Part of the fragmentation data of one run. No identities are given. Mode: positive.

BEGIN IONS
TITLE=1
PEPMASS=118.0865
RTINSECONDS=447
94.9439 5
118.0869 100
END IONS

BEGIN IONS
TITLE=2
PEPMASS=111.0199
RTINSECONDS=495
78.9950 5
88.0016 22
97.0090 100
98.0077 3
99.0110 5
99.0980 4
102.9568 5
106.0141 72
107.0116 3
108.0065 6
111.0201 4
END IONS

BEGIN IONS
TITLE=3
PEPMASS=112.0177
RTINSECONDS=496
78.9988 8
88.0019 35
89.0021 74
97.0091 50
98.0066 71
101.0102 16
106.0147 100
107.0129 20
110.0163 9
END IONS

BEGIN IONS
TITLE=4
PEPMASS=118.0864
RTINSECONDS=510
76.9338 9
118.0875 100
END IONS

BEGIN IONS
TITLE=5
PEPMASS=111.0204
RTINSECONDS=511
79.0030 4
88.0042 12
97.0091 100
97.0303 6
98.0070 12
99.0060 6
106.0138 66
107.0123 16
108.0104 5
109.0193 6
END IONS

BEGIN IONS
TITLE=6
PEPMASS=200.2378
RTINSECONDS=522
121.0721 13
135.9939 11
140.0674 12
155.1241 13
160.0811 10
166.9770 10
178.9669 6
200.2405 100
END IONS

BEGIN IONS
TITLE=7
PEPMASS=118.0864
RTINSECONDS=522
94.9470 5
118.0861 100
END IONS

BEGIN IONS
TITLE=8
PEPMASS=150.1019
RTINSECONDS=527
80.9462 18
81.0441 10
83.0607 8
92.9051 10
108.0537 9
109.0769 13
118.9589 7
123.0950 9
131.0462 6
133.0752 9
133.9793 8
134.0748 11
150.1040 100
END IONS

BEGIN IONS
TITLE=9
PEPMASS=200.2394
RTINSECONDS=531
82.9450 8
102.9490 8
124.1161 8
137.0950 5
158.0685 17
161.9811 6
166.9715 7
170.0484 4
181.1574 11
182.1045 10
187.1197 10
200.2399 100
END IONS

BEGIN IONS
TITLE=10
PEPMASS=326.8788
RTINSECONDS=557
82.9462 8
90.9764 100
120.9860 12
150.9594 9
158.9655 25
184.8864 10
199.1225 9
200.1037 9
209.0906 8
257.1010 13
261.8943 19
263.8901 9
279.8879 8
280.9081 19
283.8223 9
310.3069 16
325.1324 12
325.2815 12
END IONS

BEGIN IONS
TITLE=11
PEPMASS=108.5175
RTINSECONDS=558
98.9539 100
END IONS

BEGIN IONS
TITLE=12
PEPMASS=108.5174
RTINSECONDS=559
82.0641 96
83.0608 100
END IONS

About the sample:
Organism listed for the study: Escherichia coli
Instrument: maXis 4G
Medium: tryptic soy broth
Material: culture supernatant
Extract: solid-phase extraction, methanol eluate
Data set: AMG Bloom Attack
Keywords: bacteria, cultures, bloom
MassIVE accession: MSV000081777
